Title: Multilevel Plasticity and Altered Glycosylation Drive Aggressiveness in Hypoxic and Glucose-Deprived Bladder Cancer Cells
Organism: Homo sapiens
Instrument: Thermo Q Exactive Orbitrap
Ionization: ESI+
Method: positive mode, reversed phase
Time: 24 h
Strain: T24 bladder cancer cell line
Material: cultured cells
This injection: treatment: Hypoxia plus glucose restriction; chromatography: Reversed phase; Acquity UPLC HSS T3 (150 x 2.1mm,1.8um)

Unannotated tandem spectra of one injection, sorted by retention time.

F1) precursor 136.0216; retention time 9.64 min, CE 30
>40%: 136.022
<10%: 109.011

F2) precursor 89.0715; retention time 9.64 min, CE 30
>40%: 72.045
<10%: 89.072

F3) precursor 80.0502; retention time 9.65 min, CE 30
>40%: 80.050
<10%: 53.039; 61.011; 63.999; 65.994

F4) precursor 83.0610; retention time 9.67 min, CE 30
>40%: 55.055; 83.061
10-40%: 50.945

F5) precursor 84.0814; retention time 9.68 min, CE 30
>40%: 60.113; 84.082

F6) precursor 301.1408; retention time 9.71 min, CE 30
>40%: 68.097; 139.085; 159.893; 164.992; 167.960; 182.181; 250.942; 253.306; 301.140

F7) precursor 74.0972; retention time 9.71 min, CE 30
>40%: 74.097
<10%: 63.987

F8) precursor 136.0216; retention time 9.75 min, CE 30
>40%: 136.022
<10%: 109.011

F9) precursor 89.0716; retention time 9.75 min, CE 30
>40%: 72.045
<10%: 89.072

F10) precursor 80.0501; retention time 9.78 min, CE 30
>40%: 80.050
<10%: 53.040; 61.012; 63.999

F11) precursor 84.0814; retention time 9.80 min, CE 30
>40%: 55.055; 84.081
10-40%: 56.091

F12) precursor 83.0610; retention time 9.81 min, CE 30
>40%: 55.055; 83.061
10-40%: 51.806; 52.611; 53.173; 64.460; 72.220

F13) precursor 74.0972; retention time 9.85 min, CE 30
>40%: 74.097
<10%: 59.074

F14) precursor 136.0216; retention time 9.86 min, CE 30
>40%: 136.022
<10%: 109.011

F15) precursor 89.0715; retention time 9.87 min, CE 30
>40%: 72.045
<10%: 89.072

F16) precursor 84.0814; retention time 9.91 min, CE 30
>40%: 70.433; 81.679; 84.081

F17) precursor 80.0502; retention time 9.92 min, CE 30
>40%: 80.050
<10%: 53.039; 61.011; 63.999

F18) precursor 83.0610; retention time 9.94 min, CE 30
>40%: 55.055; 83.061
10-40%: 60.234; 78.606

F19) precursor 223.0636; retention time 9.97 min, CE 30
>40%: 149.024; 164.983; 209.012
10-40%: 72.962; 73.047

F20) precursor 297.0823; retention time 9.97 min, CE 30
>40%: 73.048; 266.999; 283.031
10-40%: 67.055; 92.048; 164.992; 165.037

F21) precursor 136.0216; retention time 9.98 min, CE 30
>40%: 136.022
<10%: 109.011

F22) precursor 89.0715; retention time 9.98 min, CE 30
>40%: 72.045
<10%: 89.072

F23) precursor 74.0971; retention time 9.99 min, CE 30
>40%: 74.097
10-40%: 74.061

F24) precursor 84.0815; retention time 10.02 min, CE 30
>40%: 57.886; 58.583; 84.081

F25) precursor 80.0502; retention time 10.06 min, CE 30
>40%: 80.050
<10%: 53.039; 61.011; 63.999; 65.994

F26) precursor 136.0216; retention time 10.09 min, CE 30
>40%: 136.022
<10%: 109.011

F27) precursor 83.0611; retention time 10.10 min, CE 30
>40%: 55.055; 56.591; 69.069; 74.299; 83.061
10-40%: 52.664; 54.511

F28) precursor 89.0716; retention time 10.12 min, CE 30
>40%: 72.045
<10%: 89.072

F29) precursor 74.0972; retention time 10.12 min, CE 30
>40%: 74.097
10-40%: 74.061

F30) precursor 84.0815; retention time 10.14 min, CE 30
>40%: 53.943; 54.725; 65.446; 66.206; 72.366; 73.072; 84.082

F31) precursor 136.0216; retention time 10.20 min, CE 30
>40%: 136.022
<10%: 109.011

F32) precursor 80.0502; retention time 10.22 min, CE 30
>40%: 80.050
<10%: 53.039; 63.999

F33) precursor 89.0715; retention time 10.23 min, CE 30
>40%: 72.045
<10%: 89.072

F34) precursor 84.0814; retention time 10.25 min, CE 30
>40%: 51.260; 60.824; 84.081

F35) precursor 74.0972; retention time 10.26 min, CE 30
>40%: 74.097
10-40%: 74.061
<10%: 72.981

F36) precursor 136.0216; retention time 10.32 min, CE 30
>40%: 136.022
<10%: 109.011

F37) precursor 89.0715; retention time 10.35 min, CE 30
>40%: 72.045
<10%: 89.072

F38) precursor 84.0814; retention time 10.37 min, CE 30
>40%: 52.602; 53.273; 71.190; 73.115; 74.386; 76.203

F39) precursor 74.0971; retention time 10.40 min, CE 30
>40%: 74.097
<10%: 50.956; 56.050; 59.927; 63.976; 68.924; 72.270

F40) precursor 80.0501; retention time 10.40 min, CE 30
>40%: 80.050
<10%: 53.040; 61.011; 63.999

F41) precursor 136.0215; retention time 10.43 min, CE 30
>40%: 136.022
<10%: 109.011

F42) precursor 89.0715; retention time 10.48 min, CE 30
>40%: 72.045
<10%: 89.072

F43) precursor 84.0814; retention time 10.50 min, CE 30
>40%: 57.311; 69.320; 71.554; 76.400

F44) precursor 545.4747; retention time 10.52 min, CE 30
>40%: 57.071; 69.071; 81.071; 83.086; 95.086; 109.102; 545.474
10-40%: 67.055; 97.102; 121.102

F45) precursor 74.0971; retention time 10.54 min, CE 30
>40%: 74.097
<10%: 56.050; 58.066; 64.502

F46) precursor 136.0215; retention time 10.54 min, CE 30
>40%: 136.022
<10%: 109.011

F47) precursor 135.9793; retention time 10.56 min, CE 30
>40%: 109.011; 135.980

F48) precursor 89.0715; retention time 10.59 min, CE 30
>40%: 72.045
<10%: 89.072

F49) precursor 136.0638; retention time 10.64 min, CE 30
>40%: 109.011
10-40%: 136.064

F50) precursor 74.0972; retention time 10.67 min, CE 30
>40%: 74.097
<10%: 50.032; 56.050

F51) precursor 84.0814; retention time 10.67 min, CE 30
>40%: 52.296; 65.082; 75.066; 75.335; 75.854

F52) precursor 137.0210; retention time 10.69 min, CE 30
>40%: 109.011
10-40%: 94.041; 135.026

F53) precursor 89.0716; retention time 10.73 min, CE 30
>40%: 72.045
<10%: 89.072

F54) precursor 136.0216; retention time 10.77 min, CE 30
>40%: 136.022
<10%: 109.011

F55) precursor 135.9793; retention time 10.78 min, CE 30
>40%: 109.011
10-40%: 135.983

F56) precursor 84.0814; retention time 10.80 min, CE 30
>40%: 58.250; 67.679; 84.082

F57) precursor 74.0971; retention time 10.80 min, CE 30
>40%: 74.097
<10%: 56.050; 67.013

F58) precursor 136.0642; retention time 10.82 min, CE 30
>40%: 109.011
10-40%: 136.066

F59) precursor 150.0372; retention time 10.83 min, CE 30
>40%: 150.037
10-40%: 109.011

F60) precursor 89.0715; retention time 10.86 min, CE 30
>40%: 72.045
<10%: 89.072

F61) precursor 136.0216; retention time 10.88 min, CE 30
>40%: 136.022
<10%: 109.011

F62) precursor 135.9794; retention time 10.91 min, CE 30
>40%: 109.011

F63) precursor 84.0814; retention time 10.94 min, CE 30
>40%: 51.464; 53.000; 60.712; 67.405; 67.409; 78.731; 79.143; 82.501; 84.081

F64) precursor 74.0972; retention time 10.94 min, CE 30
>40%: 74.097
<10%: 56.050; 59.002

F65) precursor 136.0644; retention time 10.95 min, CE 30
>40%: 109.011

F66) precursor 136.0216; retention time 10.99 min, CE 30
>40%: 136.022
<10%: 109.011

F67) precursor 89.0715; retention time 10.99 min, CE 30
>40%: 72.045
<10%: 89.072

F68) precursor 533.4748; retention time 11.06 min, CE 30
>40%: 67.055; 69.071; 81.071; 83.086; 95.086; 109.102; 533.474
10-40%: 57.071; 93.070; 107.086

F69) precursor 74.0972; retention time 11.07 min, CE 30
>40%: 74.097
<10%: 56.050; 59.074; 61.940

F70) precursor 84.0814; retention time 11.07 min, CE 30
>40%: 52.431; 56.051; 60.582; 61.004; 61.773; 62.167

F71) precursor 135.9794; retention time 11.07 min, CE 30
>40%: 109.011

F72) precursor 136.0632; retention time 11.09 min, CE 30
>40%: 109.011
10-40%: 136.063

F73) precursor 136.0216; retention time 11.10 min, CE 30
>40%: 136.022
<10%: 109.011

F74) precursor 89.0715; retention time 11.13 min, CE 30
>40%: 72.045
<10%: 89.072

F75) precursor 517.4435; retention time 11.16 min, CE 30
>40%: 69.071; 81.071; 95.086; 109.102; 517.440
10-40%: 57.071; 67.055; 83.086; 107.086; 121.101

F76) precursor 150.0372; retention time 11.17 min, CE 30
>40%: 150.037
10-40%: 109.011

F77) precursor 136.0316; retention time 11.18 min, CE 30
>40%: 109.011

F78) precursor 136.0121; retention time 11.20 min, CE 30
>40%: 109.011

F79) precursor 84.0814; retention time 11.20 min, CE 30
>40%: 51.069; 59.682; 60.293; 64.943; 71.510

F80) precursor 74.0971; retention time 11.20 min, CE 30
>40%: 74.097
10-40%: 74.061

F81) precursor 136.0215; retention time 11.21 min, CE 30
>40%: 136.022
<10%: 109.011

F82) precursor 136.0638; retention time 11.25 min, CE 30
>40%: 109.011

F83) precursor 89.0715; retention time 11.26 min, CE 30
>40%: 72.045
<10%: 89.072

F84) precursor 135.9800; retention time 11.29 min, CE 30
>40%: 109.011; 135.980

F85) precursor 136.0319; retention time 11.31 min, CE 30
>40%: 109.011

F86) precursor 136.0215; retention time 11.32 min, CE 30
>40%: 136.022
<10%: 109.011

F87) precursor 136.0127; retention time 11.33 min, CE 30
>40%: 109.011

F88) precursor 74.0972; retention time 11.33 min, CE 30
>40%: 74.097
<10%: 56.050; 59.058

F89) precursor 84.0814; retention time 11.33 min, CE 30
>40%: 51.758; 53.173; 64.155

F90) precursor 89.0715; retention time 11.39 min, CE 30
>40%: 72.045
<10%: 89.072

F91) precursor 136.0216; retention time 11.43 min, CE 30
>40%: 136.022
<10%: 109.011

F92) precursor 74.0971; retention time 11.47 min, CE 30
>40%: 74.097
<10%: 56.050; 58.066

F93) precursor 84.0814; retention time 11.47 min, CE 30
>40%: 56.767; 56.779; 58.074; 62.565; 67.164; 84.082

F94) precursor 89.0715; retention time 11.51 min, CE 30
>40%: 72.045
<10%: 89.072

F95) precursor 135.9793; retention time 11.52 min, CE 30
>40%: 109.011
10-40%: 135.982

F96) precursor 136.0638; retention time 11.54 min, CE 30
>40%: 109.011
10-40%: 136.064

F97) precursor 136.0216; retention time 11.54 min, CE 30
>40%: 136.022
<10%: 109.011

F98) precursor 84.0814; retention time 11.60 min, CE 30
>40%: 50.558; 65.018; 68.429; 73.770; 75.440; 84.081

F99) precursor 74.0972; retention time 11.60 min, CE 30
>40%: 74.097
<10%: 56.050; 64.972; 65.910

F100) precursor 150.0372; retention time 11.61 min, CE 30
>40%: 150.037
10-40%: 109.011
